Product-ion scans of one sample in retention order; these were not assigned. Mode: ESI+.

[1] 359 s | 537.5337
299.301   100.0; 282.277   78.7; 300.306   45.1; 281.297   32.2; 503.470   16.1; 283.279   15.2; 226.965   13.8; 534.949   13.5; 363.791   11.5; 489.796   11.5; 222.154   11.2; 327.336   10.3; 153.122   9.5; 190.912   9.5; 361.794   9.5; 476.276   9.5; 492.818   8.6; 503.351   8.6

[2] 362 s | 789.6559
184.071   100.0; 185.074   9.8; 786.654   4.2

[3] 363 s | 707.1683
707.168   100.0; 355.064   5.4; 357.067   3.9; 431.103   3.0; 166.928   2.8; 703.440   2.5; 356.071   2.3; 372.115   2.2; 705.045   2.2; 282.050   2.2; 374.095   2.2; 149.041   2.0; 650.197   2.0; 257.949   2.0; 213.960   1.9; 297.075   1.9; 326.979   1.9; 514.805   1.9

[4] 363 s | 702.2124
355.070   100.0; 371.103   81.5; 429.090   77.3; 223.066   67.7; 445.119   56.5; 281.053   45.4; 299.064   38.8; 372.103   35.0; 297.080   34.6; 359.026   34.2; 356.073   33.5; 167.058   31.9; 266.997   30.8; 357.065   30.8; 446.120   26.9; 280.034   20.8; 447.117   18.8; 221.079   16.5

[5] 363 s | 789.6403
184.072   100.0; 185.074   8.2

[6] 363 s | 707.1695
707.172   100.0; 357.066   7.0; 373.099   4.6; 445.125   3.8; 372.099   3.5; 356.067   3.0; 361.024   2.9; 371.097   2.8; 297.081   2.5; 299.052   2.4; 448.121   2.4; 239.094   2.3; 355.068   1.9; 430.088   1.8; 431.082   1.8; 447.120   1.7; 520.245   1.6; 299.089   1.6

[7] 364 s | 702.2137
371.099   100.0; 355.066   97.5; 223.063   59.6; 429.087   39.3; 447.110   32.5; 297.086   32.2; 430.093   24.0; 225.044   23.7; 299.074   23.7; 431.081   21.5; 446.134   21.5; 445.116   21.2; 360.027   20.3; 281.050   19.5; 298.084   18.1; 300.063   17.2; 373.101   15.5; 285.012   15.3

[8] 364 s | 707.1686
707.168   100.0; 373.092   6.5; 208.033   6.0; 471.699   4.0; 342.785   3.8; 355.064   3.6; 372.099   3.3; 147.069   3.3; 281.052   3.3; 371.104   3.1; 374.092   3.1; 535.423   3.0; 431.086   2.7; 447.116   2.7; 288.019   2.5; 301.071   2.5; 309.077   2.5; 254.905   2.5

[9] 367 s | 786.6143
184.072   100.0

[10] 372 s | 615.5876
559.505   100.0; 190.887   65.0; 221.221   57.1; 265.191   57.1; 327.142   55.5; 339.192   55.5; 412.858   55.5; 435.305   55.5; 574.622   52.4; 613.546   52.4; 265.004   49.2; 301.135   49.2; 387.990   49.2; 548.695   49.2; 252.925   47.6; 267.194   47.6; 373.041   46.0; 420.853   46.0

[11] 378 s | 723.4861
685.434   100.0; 686.442   33.6; 663.455   14.2; 687.443   13.3; 551.324   6.7; 607.395   5.3; 495.272   4.4; 664.463   4.1

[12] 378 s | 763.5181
101.072   100.0; 184.072   63.4; 761.475   12.0; 761.579   12.0; 310.265   10.9; 102.074   10.3; 705.478   10.3; 585.391   9.7; 643.431   9.7; 473.070   9.4; 504.966   9.4; 759.628   9.4; 175.036   9.1; 218.916   9.1; 657.442   9.1; 607.399   8.9; 647.565   8.9; 247.172   8.3

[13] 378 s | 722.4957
685.437   100.0; 686.435   29.8; 663.452   13.5; 664.471   6.8; 495.271   6.7; 607.380   5.0

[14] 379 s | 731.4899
687.443   100.0; 686.442   39.8; 283.856   12.2; 688.450   10.4; 321.230   10.2; 463.703   9.9; 274.876   9.0; 326.799   8.2; 369.190   8.2; 395.892   8.2; 617.373   8.0; 673.539   8.0; 130.069   7.7; 140.899   7.7; 552.324   7.7; 591.104   7.5; 639.362   7.5; 688.380   7.5

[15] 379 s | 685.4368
685.436   100.0; 552.346   0.6

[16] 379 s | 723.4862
685.437   100.0; 686.438   33.3; 663.453   17.0; 664.459   9.5; 687.445   7.4; 495.265   7.2; 551.340   6.5; 607.392   6.2

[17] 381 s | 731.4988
686.428   100.0; 687.435   65.5; 688.442   22.8; 672.813   13.2; 689.477   12.9; 450.024   12.7; 184.888   12.2; 685.939   9.6; 223.131   8.4; 620.810   8.1; 704.449   8.1; 557.819   7.9; 400.743   7.6; 455.022   7.6; 351.834   7.4; 422.911   7.1; 369.877   6.9; 669.637   6.9

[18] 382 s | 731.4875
687.443   100.0; 686.443   68.7; 687.982   17.5; 276.880   15.5; 688.447   15.5; 619.526   12.9; 671.593   12.9; 729.540   12.5; 731.483   12.2; 184.074   11.9; 206.891   11.2; 370.822   10.9; 563.438   10.9; 536.401   10.6; 687.371   10.6; 359.982   10.2; 687.824   9.9; 179.106   9.6

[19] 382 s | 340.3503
321.312   100.0; 338.342   81.0; 97.102   74.7; 193.054   44.3; 255.246   44.3; 153.121   43.0; 322.313   38.0; 80.947   24.1; 255.081   20.3

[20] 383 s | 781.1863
781.189   100.0; 184.073   20.9; 355.069   18.0; 357.055   14.9; 371.102   8.6; 356.069   8.1; 608.410   7.5; 663.488   6.6; 80.950   6.5; 341.021   6.2; 557.011   6.0; 165.165   5.3; 483.301   5.3; 551.826   5.3; 667.479   5.3; 399.737   5.1; 520.140   5.1; 116.109   5.0

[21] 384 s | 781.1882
781.191   100.0; 184.072   9.9; 371.099   6.8; 355.069   5.5; 373.099   5.5; 445.126   5.0; 372.098   4.9; 447.110   4.8; 361.023   4.7; 431.075   4.4; 356.073   4.3; 359.026   3.3; 357.064   3.2; 282.049   3.1; 777.233   3.1; 116.107   2.7; 292.870   2.7; 368.983   2.6

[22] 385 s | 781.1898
781.186   100.0; 356.065   8.6; 299.062   8.3; 371.098   8.1; 355.064   6.9; 430.095   5.5; 446.116   5.5; 184.071   4.4; 505.098   4.4; 282.048   4.2; 372.113   4.0; 284.809   3.5; 373.095   3.2; 185.068   3.1; 342.021   3.0; 225.065   2.9; 447.123   2.9; 357.071   2.7

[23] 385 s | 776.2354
371.099   100.0; 355.066   64.4; 445.122   55.9; 223.060   45.4; 356.074   34.1; 281.055   29.7; 503.108   29.5; 373.100   29.0; 372.110   27.4; 299.062   26.7; 446.119   19.7; 341.021   18.2; 267.000   17.7; 184.070   14.9; 774.609   12.3; 429.093   12.0; 297.083   11.8; 659.473   11.0

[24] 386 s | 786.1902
184.071   100.0; 783.182   63.1; 782.186   41.3; 784.187   37.7; 786.181   18.5; 124.088   12.3; 782.130   5.1; 504.317   4.6; 663.482   4.5; 251.148   4.3; 487.710   4.2

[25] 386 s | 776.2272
371.099   100.0; 355.070   53.2; 184.073   41.4; 429.082   25.6; 446.138   24.6; 356.072   22.9; 237.018   20.9; 372.098   20.5; 445.120   19.9; 207.028   18.9; 759.037   18.9; 373.082   18.5; 309.866   17.8; 281.053   17.5; 341.018   16.2; 80.949   15.8; 299.064   14.1; 303.022   13.8

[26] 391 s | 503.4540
503.459   100.0; 259.080   14.3; 87.978   13.6; 117.958   13.3; 400.725   13.0; 395.164   12.6; 370.870   11.9; 82.942   11.3; 335.225   10.9; 500.386   10.9; 165.922   10.6; 337.185   10.6; 107.965   10.2; 166.950   10.2; 167.064   10.2; 184.883   10.2; 333.049   10.2; 501.333   10.2

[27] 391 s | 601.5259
601.526   100.0; 599.496   15.1; 300.130   13.4; 598.467   11.9; 203.096   10.5; 213.006   10.5; 243.064   10.5; 203.047   10.2; 363.792   10.2; 216.927   9.4; 565.500   9.4; 165.063   8.8; 200.921   8.8; 190.901   8.2; 235.925   8.2; 297.098   8.2; 474.995   8.2; 264.850   8.0

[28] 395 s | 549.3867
80.948   100.0; 549.381   68.6; 303.953   45.1; 406.916   45.1; 432.192   45.1; 312.276   44.1; 206.890   41.2; 547.468   39.2; 178.030   38.2; 384.085   38.2; 323.260   35.3; 477.870   31.4; 283.286   30.4; 240.856   29.4; 430.673   29.4; 547.226   27.4; 546.411   26.5; 335.837   24.5

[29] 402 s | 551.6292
551.634   100.0; 298.345   13.7; 365.905   13.1; 259.176   12.3; 80.949   11.7; 515.495   11.7; 132.987   11.1; 510.981   10.9; 198.839   10.6; 277.977   10.3; 288.818   9.1; 386.752   8.9; 548.630   8.9; 286.911   8.6; 354.250   8.6; 378.339   8.3; 255.116   8.0; 549.310   8.0

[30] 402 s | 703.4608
703.460   100.0; 701.420   19.2; 232.061   13.2; 243.939   12.9; 431.889   12.6; 445.127   12.3; 701.259   12.0; 428.969   10.4; 468.944   10.4; 498.907   10.4; 700.482   10.4; 336.287   9.8; 432.767   9.5; 658.578   9.5; 94.065   9.1; 205.119   9.1; 366.976   9.1; 124.085   8.8

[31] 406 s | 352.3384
329.320   100.0; 352.340   34.5; 330.328   29.2; 184.889   12.4; 113.129   8.8; 126.025   8.0; 236.199   7.5; 225.262   7.1; 134.999   6.4; 289.276   6.4; 158.963   6.2; 75.028   6.0; 99.061   6.0; 221.193   5.8; 259.242   5.8; 301.290   5.8; 331.287   5.8; 133.102   5.5

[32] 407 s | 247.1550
124.086   100.0; 125.088   16.5; 80.947   12.4; 144.001   5.6; 207.152   4.5; 162.907   4.0

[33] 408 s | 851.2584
371.100   100.0; 445.121   54.7; 356.067   38.9; 355.072   35.4; 299.056   29.6; 297.091   21.5; 447.115   18.2; 359.021   18.0; 300.074   16.3; 267.000   15.5; 281.054   15.5; 559.509   15.5; 225.040   14.6; 429.087   12.7; 373.093   11.9; 378.835   11.6; 503.105   11.6; 584.876   11.6

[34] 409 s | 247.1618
124.086   100.0; 206.135   13.4; 247.163   11.8; 190.047   10.6; 230.149   8.0; 189.118   7.8; 165.117   7.5; 125.088   6.8; 182.952   6.8

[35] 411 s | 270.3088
165.162   100.0; 209.029   86.3; 184.883   75.0; 120.956   65.9; 162.088   59.1; 230.138   59.1; 197.093   56.8; 211.207   50.0

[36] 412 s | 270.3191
254.242   100.0; 82.945   62.3; 209.187   62.3; 256.978   62.3; 211.131   47.2; 255.125   43.4; 141.994   32.1

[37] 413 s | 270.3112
270.313   100.0; 124.084   10.3; 134.999   7.9; 254.077   6.8; 184.987   5.1; 232.081   3.5

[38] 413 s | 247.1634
124.087   100.0; 213.017   12.6; 189.043   9.1; 180.958   8.1; 125.086   7.6; 181.975   7.4; 228.233   5.9; 206.144   5.4

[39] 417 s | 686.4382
686.444   100.0; 198.858   21.7; 659.146   21.3; 652.564   16.7; 647.344   16.0; 319.077   13.3; 583.711   13.3; 138.900   12.9; 247.010   12.9; 317.207   12.9; 324.895   12.9; 351.835   12.9; 416.891   11.8; 486.756   11.4; 301.822   10.6; 324.794   10.3; 414.836   10.3; 471.741   9.9

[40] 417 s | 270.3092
153.026   100.0; 189.988   92.9; 107.965   78.6; 119.074   69.0; 254.138   69.0; 156.990   61.9; 156.072   59.5; 80.948   52.4

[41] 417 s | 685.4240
378.909   100.0; 385.788   86.6; 476.652   75.0; 174.083   71.2; 399.259   65.4; 620.973   65.4; 519.744   63.5; 356.863   61.5; 453.908   61.5; 419.012   59.6; 543.883   59.6; 216.908   57.7; 218.920   57.7; 265.828   57.7; 516.058   57.7; 338.763   55.8; 386.989   55.8; 510.934   55.8

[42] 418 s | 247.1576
124.086   100.0; 80.947   11.8; 83.061   8.9; 125.093   8.7; 206.086   6.3; 189.117   5.6; 107.058   5.4; 228.234   5.2; 207.141   4.3; 229.085   4.3; 230.135   4.0; 245.096   4.0

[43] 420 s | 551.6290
551.635   100.0; 236.731   9.0; 386.759   8.8; 414.983   8.8; 218.077   8.3; 531.528   8.3; 299.359   8.1; 234.118   7.9; 353.795   7.9; 549.552   7.9; 213.908   7.6; 402.864   7.6; 187.996   6.5; 216.916   6.5; 276.953   6.3; 314.266   6.3; 438.195   6.3; 549.428   6.1

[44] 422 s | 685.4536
392.793   100.0; 418.024   87.8; 649.149   87.8; 126.026   79.6; 517.749   77.5; 544.173   75.5; 499.075   73.5; 162.992   71.4; 172.003   71.4; 396.927   69.4; 400.961   69.4; 218.921   67.3; 380.820   67.3; 444.969   67.3; 490.950   67.3; 494.857   67.3; 602.687   67.3; 216.916   65.3

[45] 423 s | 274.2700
274.272   100.0; 80.949   23.1; 107.968   13.0; 246.165   9.9; 154.991   8.6; 256.270   7.4; 254.995   5.9

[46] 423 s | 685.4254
683.442   100.0; 372.940   61.5; 109.102   52.9; 277.902   52.9; 253.095   51.4; 387.199   48.6; 679.461   48.6; 190.902   44.3; 431.854   44.3; 303.827   42.9; 466.699   42.9; 429.004   40.0; 80.951   38.6; 351.170   38.6; 511.378   35.7; 663.450   34.3; 298.338   32.9; 339.082   32.9

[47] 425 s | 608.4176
608.420   100.0; 206.898   23.7; 283.273   15.7; 178.008   13.4; 301.012   13.4; 207.048   13.0; 605.311   13.0; 268.847   12.7; 317.034   12.4; 296.247   11.0; 493.291   11.0; 394.246   10.7; 431.211   10.7; 577.417   10.7; 308.837   9.7; 605.177   9.7; 184.991   9.4; 211.076   9.0

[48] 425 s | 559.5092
556.451   100.0; 557.286   81.6; 286.984   73.5; 444.034   71.4; 107.963   69.4; 217.922   69.4; 141.068   67.4; 382.946   67.4; 432.996   67.4; 281.126   63.3; 187.239   61.3; 227.987   59.2; 203.960   57.2; 214.778   57.2; 557.567   55.1; 80.947   53.1; 218.913   53.1; 369.176   53.1

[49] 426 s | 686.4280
683.412   100.0; 338.865   93.1; 211.002   86.4; 305.011   84.1; 504.061   81.8; 189.890   75.0; 266.850   75.0; 387.172   75.0; 684.608   75.0; 247.307   72.7; 583.464   72.7; 684.909   70.4; 343.211   68.2; 349.819   68.2; 516.756   68.2; 643.395   68.2; 210.877   65.9; 258.820   65.9

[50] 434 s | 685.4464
142.939   100.0; 521.933   81.2; 667.538   81.2; 213.976   72.9; 637.330   72.9; 354.993   70.9; 549.606   70.9; 197.924   64.6; 410.825   64.6; 473.163   64.6; 248.974   62.5; 427.266   62.5; 328.738   58.3; 420.709   58.3; 619.931   58.3; 395.071   54.2; 435.719   54.2; 640.983   54.2

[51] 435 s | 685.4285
685.436   100.0; 226.948   5.2; 682.468   4.4; 505.336   4.3; 255.936   3.9; 290.027   3.8; 360.786   3.8; 208.882   3.6; 621.427   3.5; 281.879   3.1; 475.998   3.0; 515.750   3.0; 244.850   2.7; 355.070   2.7; 561.448   2.5; 576.195   2.5; 438.098   2.4; 455.006   2.4

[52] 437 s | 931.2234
929.233   100.0; 931.219   50.3; 374.095   28.4; 927.278   16.7; 225.050   15.3; 149.046   13.3; 451.117   12.2; 295.105   11.9; 528.759   11.7; 430.955   10.6; 356.078   10.3; 509.188   10.0; 385.840   9.4; 727.023   9.2; 809.262   9.2; 299.058   8.9; 357.063   8.9; 301.800   8.6

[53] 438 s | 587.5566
587.550   100.0; 299.133   13.3; 116.104   11.0; 187.989   11.0; 266.850   10.3; 473.328   8.7; 567.357   8.7; 198.020   8.5; 353.063   8.2; 584.971   8.2; 585.451   8.2; 584.513   7.9; 208.883   6.7; 252.979   6.7; 420.877   6.4; 565.347   6.4; 585.543   6.4; 522.006   6.2

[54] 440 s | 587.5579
587.555   100.0; 90.978   15.8; 585.460   12.3; 184.980   11.1; 330.842   10.1; 80.947   9.6; 167.072   9.6; 242.995   9.6; 166.970   8.4; 207.030   7.9; 216.919   7.9; 168.035   7.2; 172.905   7.2; 243.938   7.2; 198.874   6.9; 424.946   6.9; 584.514   6.9; 364.986   6.7

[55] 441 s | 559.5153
559.518   100.0; 300.884   10.9; 522.254   10.6; 521.774   9.0; 488.879   8.8; 190.922   8.5; 517.179   8.5; 146.996   8.3; 188.955   7.8; 317.903   7.8; 184.075   7.5; 436.854   7.5; 272.860   7.2; 216.925   6.7; 477.347   6.5; 303.067   5.7; 330.840   5.7; 80.947   5.2

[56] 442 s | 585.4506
206.894   100.0; 226.956   71.4; 342.854   54.3; 257.109   52.8; 582.276   52.8; 581.944   50.0; 170.973   47.1; 519.334   47.1; 80.949   45.7; 216.924   45.7; 538.652   44.3; 158.960   42.9; 184.878   42.9; 282.274   42.9; 401.031   42.9; 420.893   42.9; 570.451   41.4; 582.351   41.4

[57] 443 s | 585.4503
585.445   100.0; 216.920   29.0; 543.039   15.0; 299.139   14.3; 85.101   13.6; 256.823   12.3; 271.979   12.3; 221.123   11.9; 252.875   11.9; 286.916   11.9; 353.170   11.6; 379.981   11.6; 107.967   11.3; 301.124   10.9; 80.948   10.6; 417.820   10.6; 286.983   10.2; 413.771   10.2

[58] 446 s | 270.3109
270.314   100.0; 186.219   10.3; 172.087   5.6; 205.157   5.6

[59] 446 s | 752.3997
709.382   100.0; 711.370   33.3; 693.353   20.5; 712.383   18.6; 695.350   17.9; 471.146   12.4; 218.914   11.5; 749.449   10.7; 208.802   10.0; 276.812   9.4; 216.916   9.0; 450.752   9.0; 710.415   9.0; 561.780   8.7; 160.906   8.1; 447.147   8.1; 653.335   7.9; 80.947   7.7

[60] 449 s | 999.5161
286.988   100.0; 931.526   55.4; 999.512   27.6; 932.522   21.4; 226.952   15.9; 218.921   11.7; 227.957   10.6; 317.898   9.4; 884.513   8.4; 412.855   8.2; 931.080   7.2; 439.868   6.9; 305.001   6.7; 164.931   6.5; 310.957   6.4; 268.971   6.2; 524.822   6.2; 349.994   5.4

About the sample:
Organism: Homo sapiens
Acquired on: maXis
Dataset: DrugMetabolism
Tags: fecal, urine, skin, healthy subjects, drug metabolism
